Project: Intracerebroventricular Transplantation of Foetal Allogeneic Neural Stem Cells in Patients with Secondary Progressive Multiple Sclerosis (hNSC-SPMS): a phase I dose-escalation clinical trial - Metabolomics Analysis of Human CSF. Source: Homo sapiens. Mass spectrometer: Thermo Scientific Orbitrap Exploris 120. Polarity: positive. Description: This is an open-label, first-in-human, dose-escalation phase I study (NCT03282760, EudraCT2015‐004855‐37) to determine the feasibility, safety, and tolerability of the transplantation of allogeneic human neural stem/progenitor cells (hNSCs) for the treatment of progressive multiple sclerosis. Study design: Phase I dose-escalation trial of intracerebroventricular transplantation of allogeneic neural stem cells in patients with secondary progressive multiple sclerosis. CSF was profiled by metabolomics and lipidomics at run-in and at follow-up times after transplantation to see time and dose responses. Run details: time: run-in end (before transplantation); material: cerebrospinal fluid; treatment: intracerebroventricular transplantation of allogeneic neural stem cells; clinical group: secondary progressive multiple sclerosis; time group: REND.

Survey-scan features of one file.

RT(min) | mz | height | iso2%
2.19 | 255.5823 | 1.3e6 | -
2.19 | 235.0690 | 1.1e6 | -
2.19 | 442.1713 | 1.1e6 | -
2.19 | 397.2011 | 9.6e5 | -
2.19 | 453.1676 | 8.6e5 | 7
2.19 | 119.0844 | 8.4e5 | -
2.20 | 271.1880 | 3.0e6 | -
2.20 | 413.0732 | 1.1e6 | -
2.20 | 113.0711 | 1.8e6 | -
2.20 | 83.0605 | 1.4e6 | -
2.20 | 124.0871 | 1.1e6 | -
2.21 | 172.1695 | 4.3e6 | -
2.21 | 355.0700 | 1.5e6 | -
2.23 | 188.0921 | 8.5e5 | -
2.27 | 223.0636 | 3.5e6 | 10
2.27 | 297.0825 | 3.3e6 | -
2.27 | 182.9851 | 2.4e6 | 10
2.27 | 809.5871 | 8.7e5 | -
2.27 | 329.2299 | 8.6e5 | -
2.27 | 141.9587 | 8.4e5 | -
2.27 | 209.1536 | 1.5e6 | -
2.27 | 236.1104 | 1.2e6 | -
2.30 | 487.0921 | 3.4e6 | 20
2.30 | 447.0995 | 1.5e6 | 21
2.33 | 688.1620 | 1.4e6 | 39
2.33 | 693.1174 | 1.1e6 | 39
2.33 | 633.1506 | 8.5e5 | 34
2.33 | 628.1952 | 8.4e5 | 32
2.34 | 487.0921 | 1.9e6 | 20
2.34 | 447.0994 | 1.2e6 | 18
2.35 | 419.1831 | 1.2e6 | -
2.37 | 299.2193 | 2.2e6 | -
2.38 | 267.1720 | 1.3e6 | -
2.38 | 145.9855 | 8.4e5 | -
2.38 | 318.2404 | 1.5e6 | -
2.39 | 200.2009 | 2.1e6 | -
2.39 | 397.2925 | 1.7e6 | -
2.40 | 782.5676 | 2.3e6 | -
2.40 | 226.9515 | 2.1e6 | 1
2.40 | 808.5833 | 1.8e6 | -
2.40 | 90.9768 | 9.3e5 | -
2.40 | 411.0938 | 2.1e7 | 17
2.40 | 371.1013 | 5.5e6 | 17
2.40 | 389.1119 | 5.0e6 | 15
2.40 | 297.0825 | 3.1e6 | 12
2.40 | 832.5834 | 1.1e6 | -
2.41 | 395.2769 | 5.8e6 | 2
2.41 | 355.2844 | 9.8e5 | -
2.42 | 421.2327 | 1.1e6 | -
2.43 | 561.1109 | 3.0e6 | 30
2.44 | 707.1691 | 2.8e8 | 52
2.44 | 702.2142 | 1.3e8 | 48
2.44 | 667.1770 | 2.7e7 | 38
2.44 | 445.1202 | 7.8e6 | 22
2.44 | 223.0637 | 4.9e6 | 13
2.44 | 429.0888 | 3.0e6 | 19
2.44 | 651.1457 | 2.8e6 | 39
2.44 | 355.0699 | 2.3e6 | 16
2.44 | 729.1514 | 2.0e6 | 34
2.44 | 731.2461 | 1.4e6 | -
2.44 | 775.1567 | 1.3e6 | 47
2.44 | 519.1391 | 1.1e6 | 27
2.45 | 371.1013 | 4.8e6 | -
2.45 | 685.1874 | 1.8e6 | 49
2.45 | 463.1308 | 1.1e6 | 22
2.45 | 248.0589 | 9.3e5 | -
2.46 | 730.2457 | 2.2e6 | -
2.47 | 395.2769 | 4.3e6 | -
2.47 | 728.2296 | 2.1e6 | 34
2.47 | 313.2350 | 9.6e5 | -
2.48 | 74.0964 | 1.4e6 | -
2.50 | 103.9555 | 8.7e5 | -
2.52 | 103.9554 | 9.5e5 | -
2.52 | 320.2561 | 2.5e6 | -
2.53 | 90.9768 | 1.9e6 | -
2.54 | 146.9803 | 2.1e7 | -
2.54 | 145.9855 | 1.9e6 | -
2.54 | 121.9663 | 1.9e6 | -
2.54 | 103.9555 | 1.1e6 | -
2.56 | 123.9645 | 1.1e6 | -
2.58 | 485.1126 | 3.5e8 | 28
2.58 | 445.1202 | 5.5e7 | 19
2.58 | 371.1013 | 1.4e7 | -
2.58 | 297.0825 | 1.3e7 | 11
2.58 | 223.0636 | 1.2e7 | 9
2.58 | 167.0554 | 5.9e6 | 12
2.58 | 489.1066 | 5.5e6 | 4
2.58 | 553.1003 | 3.9e6 | 25
2.58 | 149.0449 | 3.5e6 | 8
2.58 | 372.1002 | 3.4e6 | 11
2.58 | 373.0981 | 2.5e6 | 7
2.58 | 190.0714 | 2.0e6 | -
2.58 | 782.5675 | 2.0e6 | -
2.58 | 507.0947 | 1.9e6 | 19
2.58 | 298.0819 | 1.9e6 | 9
2.58 | 224.0633 | 1.6e6 | 14
2.58 | 429.0889 | 1.6e6 | 29
2.58 | 501.0868 | 1.2e6 | 32
2.58 | 248.0589 | 1.1e6 | 9
2.58 | 467.1238 | 1.0e6 | -
2.58 | 241.0742 | 9.1e5 | -
2.58 | 322.0777 | 8.4e5 | -
2.59 | 463.1308 | 6.3e7 | 21
2.59 | 480.1576 | 3.3e7 | 20
2.59 | 299.0618 | 1.9e6 | -
2.59 | 281.0511 | 1.0e6 | -
2.59 | 327.2507 | 8.6e5 | -
2.60 | 857.1862 | 3.7e6 | 63
2.60 | 637.1093 | 1.2e6 | -
2.61 | 147.9836 | 1.0e6 | -
2.61 | 103.9555 | 1.0e6 | -
2.61 | 702.2140 | 9.2e5 | 39
2.61 | 121.9663 | 2.0e6 | -
2.61 | 145.9855 | 1.9e6 | -
2.63 | 636.1305 | 2.7e6 | 24
2.63 | 630.1748 | 1.5e6 | 34
2.63 | 123.9645 | 1.2e6 | -
2.64 | 633.1507 | 3.1e6 | 28
2.64 | 628.1953 | 1.8e6 | 36
2.64 | 659.2880 | 2.8e6 | 7
2.64 | 654.3325 | 1.4e6 | 7
2.66 | 144.9822 | 4.2e7 | -
2.66 | 635.1300 | 8.4e6 | 36
2.66 | 630.1746 | 2.3e6 | 34
2.66 | 517.3714 | 9.1e5 | 6
2.66 | 473.3451 | 1.6e6 | 4
2.68 | 429.3188 | 2.0e6 | -
2.69 | 385.2926 | 1.5e6 | 3
2.69 | 315.0931 | 1.2e6 | -
2.69 | 299.0618 | 1.0e6 | -
2.69 | 114.0735 | 9.8e5 | 3
2.69 | 336.1299 | 9.0e5 | -
2.71 | 103.9555 | 1.1e6 | -
2.72 | 857.1862 | 1.2e6 | -
2.72 | 852.2307 | 1.2e6 | 69
2.72 | 429.3188 | 1.1e6 | -
2.73 | 280.2635 | 6.1e6 | 2
2.73 | 385.2926 | 1.3e6 | -
2.74 | 341.2663 | 1.5e6 | -
2.74 | 427.3031 | 1.7e6 | -
2.75 | 859.1844 | 9.1e5 | 28
2.75 | 376.3187 | 1.3e6 | 3
2.75 | 336.3262 | 1.1e6 | -
2.77 | 83.0605 | 8.5e5 | -
2.78 | 855.2068 | 2.7e7 | 67
2.78 | 850.2516 | 2.0e7 | 66
2.78 | 815.2147 | 1.2e6 | 54
2.78 | 702.2140 | 8.7e5 | 32
2.79 | 352.3211 | 1.1e6 | -
2.79 | 545.0796 | 1.5e6 | 24
2.79 | 374.3030 | 5.1e6 | 3
2.80 | 463.1308 | 1.3e7 | 22
2.80 | 226.9515 | 6.7e6 | 1
2.80 | 90.9768 | 5.2e6 | -
2.80 | 158.9640 | 1.9e6 | -
2.80 | 531.3871 | 1.2e6 | 5
2.80 | 362.9265 | 9.5e5 | -
2.80 | 425.2148 | 1.9e6 | 4
2.81 | 338.3418 | 3.9e7 | 2
2.81 | 487.3608 | 2.1e6 | 4
2.82 | 443.3345 | 2.8e6 | -
2.83 | 331.2844 | 4.6e6 | 2
2.83 | 313.2738 | 3.4e6 | 1
2.85 | 399.3082 | 2.6e6 | 4
2.86 | 355.0700 | 3.2e6 | -
2.86 | 248.0589 | 9.5e5 | -
2.86 | 582.2078 | 2.4e6 | 27
2.86 | 374.0971 | 1.7e6 | -
2.87 | 559.1314 | 5.1e8 | 36
2.87 | 554.1764 | 1.4e8 | 31
2.87 | 371.1013 | 6.6e7 | 16
2.87 | 519.1392 | 3.8e7 | 22
2.87 | 537.1499 | 1.6e7 | 24
2.87 | 563.1254 | 1.5e7 | 6
2.87 | 223.0636 | 5.1e6 | 11
2.87 | 627.1195 | 3.6e6 | 34
2.87 | 581.1138 | 2.4e6 | 26
2.87 | 167.0555 | 2.1e6 | -
2.87 | 297.0824 | 1.9e6 | 16
2.87 | 149.0449 | 1.8e6 | -
2.87 | 190.0714 | 1.7e6 | -
2.87 | 575.1060 | 1.5e6 | 28
2.87 | 355.2820 | 1.4e6 | -
2.87 | 503.1077 | 1.3e6 | 31
2.87 | 523.1319 | 1.3e6 | -
2.87 | 558.1701 | 3.8e6 | -
2.87 | 299.0617 | 8.5e5 | -
2.88 | 545.0795 | 9.9e5 | 31
2.89 | 374.3031 | 1.3e6 | -
2.91 | 331.2844 | 4.5e6 | 2
2.91 | 313.2738 | 2.5e6 | 2
2.91 | 353.2663 | 2.3e6 | 2
2.93 | 709.1488 | 7.3e6 | 43
2.93 | 704.1935 | 2.8e6 | 40
2.93 | 554.1763 | 5.2e6 | 26
2.94 | 425.2148 | 1.7e6 | -
2.94 | 485.1128 | 1.4e6 | 22
2.94 | 145.9855 | 1.0e6 | -
2.96 | 144.9822 | 2.3e7 | -
2.96 | 146.9803 | 1.1e7 | -
2.96 | 121.9663 | 1.0e6 | -
2.96 | 430.9139 | 8.6e5 | -
2.96 | 338.3419 | 5.3e6 | 2
2.99 | 709.1488 | 5.6e6 | 42
2.99 | 704.1935 | 1.9e6 | 43
2.99 | 113.0711 | 9.6e5 | -
2.99 | 124.0871 | 8.5e5 | -
2.99 | 256.2635 | 3.8e6 | 2
2.99 | 74.0964 | 1.1e6 | -
3.02 | 413.3239 | 8.8e5 | 3
3.02 | 282.2791 | 3.8e7 | 2
3.04 | 635.1299 | 2.6e6 | 31
3.04 | 630.1745 | 3.3e6 | 35
3.04 | 703.1174 | 1.6e6 | 33
3.05 | 85.0762 | 8.8e5 | -
3.06 | 649.1456 | 8.4e5 | 33
3.09 | 282.2792 | 3.4e6 | 2
3.11 | 499.1284 | 1.0e7 | 22
3.11 | 376.3187 | 9.9e6 | 3
3.11 | 494.1731 | 5.6e6 | 24
3.11 | 445.1202 | 3.7e6 | 20
3.11 | 354.3368 | 2.8e6 | 4
3.11 | 477.1465 | 1.2e6 | 20
3.11 | 336.3262 | 1.0e6 | 5
3.11 | 408.3085 | 8.4e5 | -
3.12 | 90.9768 | 2.0e6 | -
3.12 | 455.3345 | 1.2e6 | 4
3.19 | 158.9641 | 9.2e5 | -
3.21 | 619.0986 | 2.6e6 | 33
3.21 | 614.1432 | 1.2e6 | 31
3.23 | 647.1663 | 4.4e6 | 37
3.23 | 642.2110 | 4.5e6 | 36
3.24 | 359.3157 | 1.8e6 | 2
3.24 | 341.3051 | 9.3e5 | -
3.25 | 695.0968 | 1.3e6 | 35
3.25 | 690.1413 | 1.1e6 | 41
3.26 | 669.2415 | 1.1e6 | 32
3.30 | 619.0989 | 1.3e6 | 27
3.31 | 633.1503 | 4.2e8 | 44
3.31 | 223.0637 | 1.6e7 | 9
3.31 | 593.1581 | 1.6e7 | 33
3.31 | 445.1202 | 6.7e6 | 21
3.31 | 611.1688 | 4.9e6 | 39
3.31 | 355.0699 | 3.8e6 | 17
3.31 | 701.1381 | 3.7e6 | 31
3.31 | 655.1325 | 3.5e6 | 38
3.31 | 224.0633 | 2.0e6 | 8
3.31 | 241.0743 | 1.2e6 | -
3.31 | 628.1954 | 1.7e8 | 41
3.31 | 371.1013 | 1.4e7 | 16
3.31 | 656.2265 | 2.9e6 | 35
3.31 | 649.1247 | 1.3e6 | -
3.31 | 248.0589 | 1.2e6 | -
3.31 | 577.1270 | 1.1e6 | 40
3.31 | 389.1119 | 9.2e5 | -
3.31 | 297.0825 | 8.8e5 | -
3.32 | 81.0448 | 1.1e7 | -
3.32 | 113.0711 | 3.1e6 | -
3.32 | 654.2108 | 9.9e5 | 36
3.34 | 785.1466 | 2.3e6 | 51
3.34 | 559.1317 | 1.2e6 | -
3.37 | 359.3157 | 1.5e6 | 3
3.38 | 857.1862 | 6.9e6 | 63
3.38 | 783.1675 | 4.3e6 | 49
3.38 | 852.2309 | 2.4e6 | 62
3.38 | 778.2122 | 2.0e6 | 47
3.43 | 675.4236 | 8.4e5 | 10
3.44 | 762.1808 | 1.1e6 | 50
3.46 | 912.1979 | 1.1e6 | 66
3.47 | 778.2120 | 8.9e5 | 47
3.47 | 783.1674 | 2.2e6 | 51
3.49 | 99.0555 | 9.5e5 | -
3.49 | 124.0871 | 9.3e5 | -
3.51 | 929.2259 | 4.3e6 | -
3.51 | 931.2248 | 3.2e6 | -
3.53 | 933.2231 | 8.6e5 | -
3.53 | 930.2265 | 3.6e6 | -
3.53 | 924.2707 | 2.5e6 | 75
3.54 | 785.1467 | 9.4e5 | 50
3.55 | 716.2298 | 1.4e6 | 42
3.55 | 721.1853 | 1.5e6 | 39
3.56 | 310.3105 | 3.5e6 | 2
3.57 | 90.9768 | 2.1e6 | -
3.58 | 430.9139 | 1.1e6 | -
3.60 | 362.9264 | 1.1e6 | -
3.60 | 158.9641 | 1.0e6 | -
3.63 | 709.1488 | 1.6e6 | 40
3.63 | 704.1934 | 9.4e5 | 44
3.67 | 785.1495 | 2.1e6 | 45
3.67 | 336.3262 | 1.4e6 | -
3.68 | 403.2327 | 1.1e6 | -
3.69 | 445.1202 | 1.4e6 | 23
3.69 | 804.2660 | 9.7e5 | -
3.69 | 805.2668 | 8.4e5 | 36
3.69 | 781.1879 | 1.4e8 | 60
3.69 | 776.2329 | 6.7e7 | 59
3.69 | 741.1959 | 8.5e6 | 46
3.69 | 371.1013 | 2.9e6 | 16
3.69 | 803.1703 | 2.6e6 | 55
3.69 | 802.2480 | 1.8e6 | 32
3.69 | 223.0637 | 9.0e5 | -
3.69 | 355.0700 | 9.0e5 | 20
3.70 | 519.1391 | 2.8e6 | 21
3.71 | 573.1473 | 1.1e7 | 27
3.71 | 568.1920 | 6.2e6 | 28
3.72 | 709.1488 | 3.4e6 | 43
3.73 | 704.1932 | 1.4e6 | 38
3.73 | 124.0870 | 8.9e5 | -
3.73 | 113.0711 | 8.5e5 | -
3.73 | 785.1480 | 1.6e6 | 48
3.75 | 74.0964 | 1.2e6 | -
3.76 | 595.2226 | 1.5e6 | 20
3.78 | 543.1004 | 4.6e6 | 28
3.78 | 425.2148 | 3.3e6 | 3
3.78 | 90.9768 | 9.1e6 | -
3.78 | 633.1507 | 3.2e6 | 34
3.78 | 559.1316 | 2.4e6 | 30
3.78 | 702.8640 | 1.5e6 | -
3.78 | 485.1128 | 1.1e6 | 21
3.79 | 226.9515 | 1.7e7 | 1
3.79 | 430.9138 | 5.6e6 | -
3.79 | 362.9264 | 4.9e6 | 2
3.79 | 158.9640 | 4.1e6 | -
3.79 | 498.9015 | 3.5e6 | 2
3.79 | 566.8889 | 2.6e6 | 3
3.79 | 782.5676 | 2.4e6 | 9
3.79 | 538.1450 | 2.3e6 | 25
3.79 | 294.9390 | 2.1e6 | -
3.79 | 808.5833 | 2.0e6 | -
3.79 | 634.8765 | 1.7e6 | -
3.79 | 770.8514 | 1.1e6 | -
3.79 | 838.8387 | 1.0e6 | -
3.79 | 247.1666 | 4.3e6 | -
3.79 | 372.8818 | 1.1e6 | -
3.79 | 810.6019 | 9.1e5 | 25
3.79 | 144.9822 | 5.2e7 | 50
3.79 | 304.8944 | 2.5e6 | -
3.79 | 121.9663 | 2.0e6 | -
3.79 | 140.0683 | 1.3e6 | -
3.79 | 123.9645 | 1.2e6 | -
3.79 | 103.9556 | 1.1e6 | -
3.79 | 209.9460 | 8.5e5 | -
3.80 | 90.5070 | 8.7e6 | -
3.80 | 94.0452 | 4.8e6 | -
3.80 | 223.9884 | 1.8e6 | -
3.80 | 407.2579 | 9.7e5 | -
3.80 | 359.8188 | 9.5e5 | -
3.80 | 89.5069 | 1.1e8 | -
3.80 | 182.9851 | 9.1e7 | 16
3.80 | 141.9586 | 4.1e7 | -
3.80 | 287.8889 | 1.6e7 | 10
3.80 | 109.0226 | 1.5e7 | -
3.80 | 328.9156 | 1.0e7 | 13
3.80 | 89.0085 | 1.0e7 | -
3.80 | 99.0138 | 9.8e6 | -
3.80 | 205.0171 | 9.7e6 | 50
3.80 | 181.9883 | 9.0e6 | -
3.80 | 118.5278 | 7.4e6 | -
3.80 | 90.0085 | 6.9e6 | -
3.80 | 100.5101 | 6.4e6 | -
3.80 | 88.5092 | 6.4e6 | -
3.80 | 420.7638 | 6.0e6 | -
3.80 | 111.5220 | 5.9e6 | -
3.80 | 186.9810 | 5.5e6 | 13
3.80 | 180.9898 | 5.5e6 | -
3.80 | 163.9906 | 5.3e6 | 35
3.80 | 140.9618 | 4.5e6 | -
3.80 | 113.0169 | 3.9e6 | -
3.80 | 111.5193 | 3.7e6 | -
3.80 | 131.9743 | 3.6e6 | -
3.80 | 286.8920 | 3.6e6 | -
3.80 | 138.9954 | 3.3e6 | -
3.80 | 110.5189 | 3.2e6 | -
3.80 | 152.9949 | 3.1e6 | -
3.80 | 305.8995 | 3.1e6 | -
3.80 | 112.9669 | 2.7e6 | -
3.80 | 432.7637 | 2.6e6 | -
3.80 | 90.0072 | 2.4e6 | -
3.80 | 139.9633 | 2.3e6 | -
3.80 | 327.9186 | 2.3e6 | -
3.80 | 285.8936 | 2.3e6 | -
3.80 | 183.9856 | 2.1e6 | -
3.80 | 82.5371 | 1.8e6 | -
3.80 | 99.0108 | 1.6e6 | -
3.80 | 140.9958 | 1.4e6 | -
3.80 | 326.9203 | 1.4e6 | -
3.80 | 480.7211 | 1.4e6 | -
3.80 | 100.0114 | 1.3e6 | -
3.80 | 185.9835 | 1.2e6 | -
3.80 | 155.9907 | 1.2e6 | -
3.80 | 200.0005 | 1.1e6 | -
3.80 | 224.0117 | 1.1e6 | -
3.80 | 158.9722 | 1.1e6 | -
3.80 | 628.1953 | 9.7e5 | 36
3.80 | 420.2658 | 9.6e5 | -
3.80 | 151.0353 | 8.8e5 | -
3.81 | 110.0202 | 2.5e8 | -
3.81 | 98.5122 | 1.4e8 | -
3.81 | 111.0203 | 7.3e7 | -
3.81 | 154.9902 | 5.7e7 | 3
